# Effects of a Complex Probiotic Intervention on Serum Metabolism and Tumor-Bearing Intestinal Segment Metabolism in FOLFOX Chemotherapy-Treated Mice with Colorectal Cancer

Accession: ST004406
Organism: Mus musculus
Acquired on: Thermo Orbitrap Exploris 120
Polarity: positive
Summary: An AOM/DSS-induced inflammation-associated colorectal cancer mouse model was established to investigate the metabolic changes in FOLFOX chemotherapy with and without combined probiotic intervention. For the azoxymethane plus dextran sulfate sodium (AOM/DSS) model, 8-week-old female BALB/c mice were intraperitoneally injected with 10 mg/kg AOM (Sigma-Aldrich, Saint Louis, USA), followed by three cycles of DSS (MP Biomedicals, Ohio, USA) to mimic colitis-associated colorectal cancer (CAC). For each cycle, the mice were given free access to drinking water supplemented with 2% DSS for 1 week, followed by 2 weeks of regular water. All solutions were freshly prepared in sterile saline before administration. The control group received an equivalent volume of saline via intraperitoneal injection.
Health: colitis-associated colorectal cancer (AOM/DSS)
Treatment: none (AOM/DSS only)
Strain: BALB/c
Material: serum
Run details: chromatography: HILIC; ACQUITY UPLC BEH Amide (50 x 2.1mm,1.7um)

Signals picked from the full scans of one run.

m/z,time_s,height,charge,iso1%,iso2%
145.076,27,5.5e5,-,-,-
975.655,27,2.4e5,-,-,-
920.585,27,2.2e5,-,-,-
707.594,27,1.8e5,-,-,-
133.086,27,1.6e6,-,-,-
689.559,27,1.5e6,1,43,13
809.652,27,1.4e6,-,-,-
90.067,27,1.4e6,-,-,-
233.079,27,1.3e6,-,-,-
78.175,27,1.2e6,-,-,-
757.624,27,8.0e5,-,-,-
170.071,27,7.5e5,-,-,-
787.672,27,7.4e5,-,-,-
90.410,27,7.0e5,-,-,-
193.122,27,6.3e5,-,-,-
177.066,27,6.1e5,-,-,-
189.052,27,5.6e5,-,-,-
786.525,27,5.1e5,-,-,-
177.112,27,4.7e5,-,-,-
717.593,27,4.4e5,-,-,-
196.154,27,3.9e5,-,-,-
90.186,27,3.6e5,-,-,-
788.664,27,2.4e5,-,-,-
372.243,27,2.1e5,-,-,-
261.131,28,2.6e6,-,-,-
785.653,28,2.6e6,1,59,-
262.237,28,2.5e6,-,-,-
284.207,28,2.2e6,-,-,-
173.078,28,2.1e6,-,-,-
168.123,28,1.4e6,-,-,-
277.105,28,1.2e6,-,-,-
702.563,28,9.7e5,-,-,-
178.090,28,8.3e5,-,-,-
801.678,28,5.9e5,-,-,-
118.086,28,5.1e5,-,-,-
581.239,28,4.4e5,-,-,-
130.159,28,2.8e5,-,-,-
851.635,28,2.3e5,-,-,-
120.065,28,2.2e5,-,-,-
90.297,28,1.8e5,-,-,-
92.037,28,1.7e5,-,-,-
799.669,29,2.3e6,-,-,-
450.379,29,1.8e6,-,-,-
729.592,29,1.3e6,-,-,-
321.131,29,8.7e5,-,-,-
730.581,29,7.7e5,-,-,-
331.155,29,7.7e5,-,-,-
299.149,29,7.4e5,-,-,-
305.157,29,7.4e5,-,-,-
306.264,29,5.6e5,-,-,-
328.233,29,5.4e5,-,-,-
279.232,29,5.4e5,-,-,-
835.663,29,5.3e5,1,58,-
337.235,29,5.1e5,-,-,-
756.592,29,4.5e5,-,-,-
451.164,29,3.5e5,-,-,-
90.521,29,3.4e5,-,-,-
398.290,29,2.3e5,-,-,-
297.242,29,2.3e5,-,-,-
849.617,29,2.2e5,-,-,-
611.185,29,2.0e5,-,-,-
382.295,29,3.2e5,-,-,-
103.131,29,2.5e5,-,-,-
327.201,30,1.8e6,1,16,-
185.128,30,1.6e6,-,-,-
494.405,30,5.9e5,-,-,-
296.135,30,4.6e5,-,-,-
822.596,30,2.8e5,-,-,-
726.560,30,2.7e5,-,-,-
365.157,30,2.4e5,-,-,-
686.202,30,1.8e5,-,-,-
90.179,31,1.3e6,-,-,-
792.552,31,1.2e6,-,-,-
130.086,31,1.1e6,-,-,-
111.055,31,8.7e5,-,-,-
371.227,31,7.0e5,-,-,-
188.967,31,6.8e5,-,-,-
758.660,31,5.7e5,-,-,-
795.570,31,4.2e5,-,-,-
714.550,31,3.4e5,-,-,-
409.183,31,3.4e5,-,-,-
884.567,31,3.2e5,-,-,-
1003.687,31,2.3e5,-,-,-
147.055,31,2.1e5,-,-,-
102.091,31,2.1e5,-,-,-
306.123,31,2.0e5,-,-,-
760.657,31,2.0e5,-,-,-
211.108,31,1.6e5,-,-,-
716.566,31,2.4e6,-,-,-
89.618,31,2.0e6,-,-,-
251.128,31,8.2e5,-,-,-
140.002,31,7.3e5,-,-,-
344.189,31,6.5e5,-,-,-
108.056,31,6.2e5,-,-,-
244.263,31,4.7e5,-,-,-
226.159,31,4.3e5,-,-,-
181.028,31,3.8e5,-,-,-
426.357,31,2.9e5,-,-,-
135.044,31,2.9e5,-,-,-
81.619,31,2.2e5,-,-,-
900.683,32,2.8e6,1,62,-
92.733,32,1.7e6,-,-,-
86.060,32,1.5e6,-,-,-
153.066,32,1.3e6,-,-,-
918.694,32,1.1e6,-,-,-
786.505,32,7.3e5,-,-,-
898.668,32,5.2e5,-,-,-
158.012,32,3.6e5,-,-,-
200.997,32,3.2e5,-,-,-
165.051,32,3.1e5,-,-,-
122.071,32,2.8e5,-,-,-
894.692,33,2.5e6,1,56,-
90.957,33,1.9e6,-,-,-
878.570,33,1.7e6,1,67,-
94.295,33,1.7e6,-,-,-
845.624,33,1.5e6,-,-,-
840.587,33,8.0e5,-,-,-
842.604,33,6.4e5,-,-,-
92.957,33,2.7e6,-,-,-
520.333,33,2.5e6,-,-,-
88.290,33,2.1e6,-,-,-
870.692,33,1.8e6,1,44,-
87.842,33,1.5e6,-,-,-
764.558,33,1.4e6,-,-,-
842.662,34,1.7e6,-,-,-
91.624,34,1.5e6,-,-,-
88.066,34,1.1e6,-,-,-
202.652,34,1.0e6,-,-,-
88.510,35,2.4e6,-,-,-
802.667,35,1.1e6,1,58,-
564.359,35,1.1e6,-,-,-
738.543,35,1.1e6,-,-,-
88.621,35,1.1e6,-,-,-
801.657,35,1.1e6,-,-,-
90.403,35,2.3e6,-,-,-
88.958,35,1.7e6,-,-,-
774.639,35,1.0e6,-,-,-
87.736,36,2.2e6,-,-,-
86.728,36,1.3e6,-,-,-
196.652,36,1.1e6,-,-,-
754.537,36,9.4e5,-,-,-
85.955,37,1.4e6,-,-,-
82.957,37,7.8e5,-,-,-
302.305,37,6.8e5,-,-,-
718.573,37,2.8e6,1,57,-
726.539,37,2.0e6,1,47,-
189.645,37,1.9e6,-,-,-
84.062,37,1.9e6,-,-,-
764.523,37,1.5e6,-,-,-
785.081,37,1.5e6,-,-,-
716.557,37,1.2e6,-,-,-
88.503,37,8.8e5,-,-,-
757.591,37,8.7e5,-,-,-
190.147,37,8.4e5,-,-,-
86.840,37,8.3e5,-,-,-
190.019,37,7.2e5,-,-,-
84.844,37,6.8e5,-,-,-
728.561,38,2.6e6,-,-,-
700.526,38,2.4e6,1,56,-
784.077,38,1.8e6,-,-,-
189.767,38,1.5e6,-,-,-
766.534,38,9.7e5,-,-,-
82.729,38,8.8e5,-,-,-
608.387,38,7.7e5,-,-,-
81.842,38,7.3e5,-,-,-
190.143,38,4.9e5,-,-,-
765.614,39,5.4e5,-,-,-
740.518,39,1.5e6,-,-,-
692.558,39,9.8e5,-,-,-
780.587,39,8.0e5,-,-,-
344.228,39,3.2e5,-,-,-
702.538,40,2.4e6,1,36,-
398.761,40,1.1e6,-,-,-
742.534,40,1.0e6,-,-,-
652.408,40,5.4e5,-,-,-
811.565,40,3.3e5,-,-,-
718.536,40,2.4e6,1,39,-
266.186,40,1.5e6,-,-,-
529.528,40,1.5e6,1,44,-
704.581,40,1.4e6,-,-,-
573.554,40,1.2e6,1,42,-
342.336,40,6.4e5,-,-,-
841.653,40,5.7e5,-,-,-
1162.348,40,5.0e5,1,81,-
773.534,40,4.4e5,-,-,-
258.279,40,3.6e5,-,-,-
310.222,40,3.4e5,-,-,-
428.777,40,3.3e5,-,-,-
150.058,41,2.2e6,-,-,-
186.221,41,1.2e6,-,-,-
836.550,41,1.2e6,-,-,-
617.584,41,6.1e5,-,-,-
840.651,41,5.1e5,-,-,-
781.593,41,4.2e5,-,-,-
844.528,41,3.6e5,1,59,-
521.337,41,2.0e5,-,-,-
199.180,41,2.0e5,-,-,-
826.597,42,1.2e6,1,53,-
90.091,42,6.4e5,-,-,-
799.670,42,5.9e5,-,-,-
242.284,42,5.0e5,-,-,-
848.558,42,4.9e5,1,59,-
838.557,42,4.4e5,-,-,-
868.639,42,3.0e5,-,-,-
823.543,42,2.7e5,-,-,-
689.560,42,2.7e5,-,-,-
172.040,42,2.3e5,-,-,-
568.341,42,2.3e5,-,-,-
795.071,42,1.9e5,-,-,-
279.083,42,1.7e5,-,-,-
274.274,42,9.4e5,-,-,-
325.321,42,7.2e5,-,-,-
244.263,42,5.7e5,-,-,-
866.622,42,5.7e5,-,-,-
705.586,42,3.2e5,-,-,-
205.118,42,2.9e5,-,-,-
774.638,42,2.7e5,-,-,-
846.540,42,2.5e5,-,-,-
782.475,42,2.3e5,-,-,-
338.342,42,1.6e5,-,-,-
283.175,42,1.3e5,-,-,-
169.076,43,1.9e6,-,-,-
86.096,43,1.4e6,-,-,-
113.071,43,9.2e5,-,-,-
842.623,43,7.9e5,1,66,-
99.092,43,7.7e5,-,-,-
99.055,43,6.4e5,-,-,-
731.610,43,3.6e5,-,-,-
317.214,43,3.5e5,-,-,-
793.553,43,3.3e5,-,-,-
174.079,43,3.0e5,-,-,-
72.081,43,2.8e5,-,-,-
161.044,43,2.5e5,-,-,-
100.112,43,1.8e5,-,-,-
628.499,43,1.7e5,-,-,-
872.559,43,1.4e5,-,-,-
124.087,43,1.4e5,-,-,-
125.071,44,8.6e5,-,-,-
805.616,44,3.6e5,-,-,-
234.149,44,3.3e5,-,-,-
81.045,44,3.1e5,-,-,-
252.159,44,3.0e5,-,-,-
242.113,44,2.5e5,-,-,-
246.133,44,2.3e5,-,-,-
288.253,44,2.1e5,-,-,-
802.672,44,1.7e5,-,-,-
129.102,44,1.7e5,-,-,-
249.185,44,1.6e5,-,-,-
921.591,44,1.3e5,-,-,-
600.468,44,1.3e5,-,-,-
848.653,44,1.3e5,-,-,-
226.180,44,2.5e6,1,17,-
244.190,44,2.2e6,1,15,-
344.212,44,1.5e6,1,29,-
178.071,44,1.3e6,-,-,-
108.056,44,1.0e6,-,-,-
171.149,44,7.6e5,-,-,-
130.086,44,6.2e5,-,-,-
300.289,44,5.8e5,-,-,-
198.185,44,5.6e5,-,-,-
266.172,44,5.4e5,-,-,-
172.087,44,5.1e5,-,-,-
167.081,44,5.1e5,-,-,-
180.175,44,4.2e5,-,-,-
174.074,44,3.4e5,-,-,-
191.023,44,3.2e5,-,-,-
784.501,44,2.5e5,-,-,-
189.066,44,2.4e5,-,-,-
544.340,44,2.2e5,-,-,-
339.289,44,1.6e5,-,-,-
128.071,44,1.5e5,-,-,-
162.055,44,1.5e5,-,-,-
230.248,45,2.8e6,1,14,-
218.092,45,2.7e6,-,-,-
88.076,45,1.6e6,-,-,-
802.591,45,1.4e6,1,53,-
175.086,45,1.4e6,-,-,-
158.060,45,7.1e5,-,-,-
272.185,45,7.0e5,1,24,-
171.092,45,5.7e5,-,-,-
500.304,45,5.3e5,-,-,-
191.081,45,5.2e5,-,-,-
148.060,45,4.9e5,-,-,-
177.066,45,4.5e5,-,-,-
149.023,45,4.4e5,-,-,-
146.060,45,4.2e5,-,-,-
524.371,45,4.2e5,-,-,-
122.071,45,4.0e5,-,-,-
167.093,45,3.9e5,-,-,-
130.065,45,3.8e5,-,-,-
84.044,45,3.6e5,-,-,-
881.504,45,3.3e5,-,-,-
219.076,45,3.2e5,-,-,-
140.082,45,2.9e5,-,-,-
135.044,45,2.9e5,-,-,-
143.034,45,2.9e5,-,-,-
233.092,45,2.9e5,-,-,-
97.076,45,2.9e5,-,-,-
130.050,45,2.8e5,-,-,-
170.079,45,2.7e5,-,-,-
614.484,45,2.7e5,-,-,-
102.055,45,2.6e5,-,-,-
904.586,45,2.4e5,-,-,-
186.066,45,2.2e5,-,-,-
101.071,45,2.2e5,-,-,-
475.283,45,2.1e5,-,-,-
157.076,45,2.1e5,-,-,-
493.292,45,2.0e5,-,-,-
154.053,45,2.0e5,-,-,-
142.050,45,1.7e5,-,-,-
482.293,45,1.7e5,-,-,-
205.086,45,1.7e5,-,-,-
121.032,45,1.7e5,-,-,-
304.108,45,1.4e5,-,-,-
893.561,45,1.3e5,-,-,-
114.055,45,1.2e5,-,-,-
195.123,45,9.6e4,-,-,-
804.607,46,8.7e5,-,-,-
902.576,46,7.7e5,-,-,-
170.071,46,4.8e5,-,-,-
85.076,46,4.6e5,-,-,-
207.076,46,4.0e5,-,-,-
627.534,46,3.7e5,1,39,-
149.071,46,3.4e5,-,-,-
509.288,46,3.4e5,-,-,-
307.108,46,3.2e5,-,-,-
511.303,46,3.1e5,-,-,-
306.124,46,2.9e5,-,-,-
787.677,46,2.4e5,-,-,-
118.086,46,2.4e5,-,-,-
344.316,46,2.4e5,-,-,-
540.446,46,2.2e5,-,-,-
865.528,46,2.1e5,-,-,-
909.535,46,1.8e5,-,-,-
883.517,46,1.7e5,-,-,-
465.285,46,1.3e5,-,-,-
770.483,46,6.9e5,1,41,-
181.097,46,3.7e5,-,-,-
245.095,46,2.9e5,-,-,-
137.071,46,2.6e5,-,-,-
147.055,46,2.3e5,-,-,-
144.102,46,1.8e5,-,-,-
309.123,46,1.5e5,-,-,-
245.157,46,1.2e5,-,-,-
122.081,47,6.4e5,-,-,-
767.541,47,4.6e5,-,-,-
104.071,47,2.4e5,-,-,-
790.557,47,1.2e5,-,-,-
776.580,48,2.5e6,1,47,-
140.118,48,4.8e5,-,-,-
903.579,48,3.8e5,-,-,-
219.095,48,3.0e5,-,-,-
318.300,48,2.0e5,-,-,-
282.119,48,2.0e5,-,-,-
411.322,48,1.5e5,-,-,-
72.044,48,1.4e5,-,-,-
878.574,48,1.3e5,-,-,-
86.287,48,1.1e5,-,-,-
192.048,48,1.5e6,1,11,-
209.074,48,8.9e5,-,-,-
221.092,48,4.2e5,-,-,-
232.118,48,2.9e5,-,-,-
289.031,48,2.8e5,-,-,-
204.065,48,2.1e5,-,-,-
139.050,48,1.8e5,-,-,-
311.013,48,1.7e5,-,-,-
339.214,48,1.6e5,-,-,-
1046.594,48,1.6e5,-,-,-
175.050,48,1.5e5,-,-,-
517.331,48,1.4e5,-,-,-
139.988,48,1.1e5,-,-,-
810.520,48,1.0e5,-,-,-
522.356,48,8.7e4,-,-,-
308.139,49,2.0e5,-,-,-
110.071,49,1.9e5,-,-,-
385.306,49,1.7e5,-,-,-
260.185,49,1.6e5,-,-,-
326.987,49,1.5e5,-,-,-
430.391,49,1.4e5,-,-,-
774.564,50,1.1e6,1,46,-
188.082,50,2.2e5,-,-,-
428.373,50,1.8e5,-,-,-
818.629,50,1.2e5,-,-,-
867.541,50,1.2e5,-,-,-
173.067,50,1.1e5,-,-,-
317.211,50,1.1e5,-,-,-
179.074,50,9.2e4,-,-,-
144.982,50,1.2e6,-,-,-
331.190,50,1.5e5,-,-,-
519.404,50,1.3e5,-,-,-
121.966,50,1.0e5,-,-,-
146.980,51,5.5e5,-,-,-
237.148,51,3.7e5,-,-,-
180.088,51,2.7e5,-,-,-
289.183,51,1.8e5,-,-,-
85.040,51,1.8e5,-,-,-
907.527,51,1.5e5,-,-,-
789.553,51,1.3e5,-,-,-
175.082,52,1.3e6,-,-,-
197.064,52,1.1e6,-,-,-
